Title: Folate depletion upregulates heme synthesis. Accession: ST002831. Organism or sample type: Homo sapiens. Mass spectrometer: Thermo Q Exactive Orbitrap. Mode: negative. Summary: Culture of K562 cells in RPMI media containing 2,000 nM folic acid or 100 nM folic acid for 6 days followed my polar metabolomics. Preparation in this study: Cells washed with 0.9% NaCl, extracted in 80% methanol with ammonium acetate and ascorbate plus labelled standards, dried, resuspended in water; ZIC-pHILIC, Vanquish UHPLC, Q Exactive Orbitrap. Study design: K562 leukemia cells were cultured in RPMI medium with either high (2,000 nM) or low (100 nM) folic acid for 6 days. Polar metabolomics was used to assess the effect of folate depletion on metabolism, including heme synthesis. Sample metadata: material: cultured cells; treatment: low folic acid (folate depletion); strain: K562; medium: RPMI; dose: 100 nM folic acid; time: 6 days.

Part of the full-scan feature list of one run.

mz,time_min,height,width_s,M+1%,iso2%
241.035,11.65,1.2e6,16,11,-
279.035,11.72,1.8e6,10,10,3
346.042,11.72,9.8e5,12,13,-
336.057,11.76,5.9e6,21,12,-
88.988,11.76,2.6e6,7,-,-
166.975,11.76,1.8e6,13,2,-
611.147,11.79,1.2e7,13,25,9
305.068,11.79,4.3e6,12,26,-
158.009,11.79,8.9e5,13,6,-
220.939,11.86,3.7e6,8,3,4
148.955,11.86,1.0e6,11,-,-
298.917,11.88,1.3e6,7,-,-
88.988,11.90,1.9e7,13,2,1
288.949,11.90,2.2e6,11,-,-
210.972,11.90,2.1e6,13,-,-
496.988,11.97,1.9e6,13,10,4
482.960,12.01,1.3e7,13,10,3
504.929,12.01,3.7e6,14,24,14
251.961,12.01,2.0e6,15,27,-
402.995,12.01,8.9e5,14,10,12
434.025,12.03,9.0e5,11,12,3
338.989,12.08,1.1e7,16,7,2
374.037,12.08,4.3e6,43,15,-
96.960,12.08,3.8e6,11,-,-
290.967,12.08,3.8e6,12,6,2
194.927,12.08,2.6e6,9,-,-
173.009,12.12,1.1e6,17,7,-
174.041,12.12,9.9e5,15,7,-
191.020,12.16,2.0e7,20,7,1
111.009,12.16,1.9e6,20,5,-
129.019,12.16,1.3e6,20,5,-
299.041,12.19,8.1e6,16,13,2
343.031,12.21,1.2e7,16,14,3
481.977,12.32,1.6e6,15,12,3
157.014,12.52,1.6e7,22,7,1
269.030,12.52,1.4e7,19,12,2
313.020,12.52,3.9e6,19,15,-
361.041,12.52,1.4e6,23,14,4
226.036,12.59,9.1e5,16,10,-
388.945,12.78,9.4e5,33,7,4
579.027,12.92,9.4e5,13,-,-
334.042,12.92,8.9e5,15,10,4
521.983,12.99,1.1e6,15,11,-
374.037,13.01,8.6e6,15,15,3
321.046,13.27,1.3e6,14,12,-
186.004,13.43,1.0e6,11,7,-
350.036,13.47,1.1e6,13,10,2
320.062,13.56,1.0e7,10,12,2
302.052,13.56,5.9e6,10,12,2
240.051,13.56,1.1e6,10,11,-
227.020,14.38,2.2e6,22,10,1
135.030,14.52,1.9e6,37,-,-
173.104,14.60,8.6e6,22,7,-
131.083,14.60,2.2e6,20,6,1
172.958,14.78,1.4e6,240,-,-
94.981,14.96,2.0e6,241,-,-
140.978,18.79,2.5e6,9,-,-
272.921,18.97,1.1e6,22,-,-
228.931,19.00,6.6e7,24,2,1
294.903,19.00,4.5e7,21,-,-
400.868,19.00,4.3e7,19,-,-
334.896,19.00,3.7e7,21,4,2
162.960,19.00,2.9e7,24,1,-
367.882,19.00,1.4e7,18,-,-
506.831,19.00,1.0e7,19,-,-
166.957,19.00,6.9e6,28,3,-
546.823,19.00,5.9e6,19,6,3
140.978,19.00,4.7e6,13,-,-
665.779,19.00,2.3e6,16,-,-
401.369,19.00,1.3e6,16,6,-
368.383,19.00,1.3e6,16,-,-
145.983,19.00,1.2e6,26,-,-
441.863,19.00,8.8e5,19,-,-
96.988,19.00,8.7e5,30,-,-
188.939,19.04,7.2e7,28,2,1
122.967,19.04,4.4e7,28,1,1
100.985,19.04,1.4e7,19,1,-
206.950,19.04,6.7e6,28,-,-
824.728,19.04,6.6e6,17,10,5
718.763,19.04,3.7e6,17,9,-
559.815,19.04,2.4e6,17,8,-
685.777,19.04,2.1e6,17,-,-
579.811,19.04,2.0e6,15,17,-
738.759,19.04,1.8e6,17,9,-
771.747,19.04,1.7e6,15,-,-
184.968,19.04,1.6e6,34,-,-
791.742,19.04,1.5e6,17,-,-
348.387,19.04,1.4e6,18,59,-
877.711,19.04,9.2e5,17,-,-
80.012,19.04,8.6e5,26,-,-
440.860,19.07,1.8e7,19,-,-
347.885,19.07,1.7e7,18,5,-
612.798,19.07,1.1e7,18,8,-
268.924,19.07,6.1e6,21,-,-
312.914,19.07,3.2e6,24,-,-
930.692,19.07,2.8e6,17,11,7
632.794,19.07,2.4e6,16,9,-
401.871,19.07,2.1e6,18,34,2
295.906,19.07,1.5e6,21,-,-
94.980,19.07,1.3e6,19,-,-
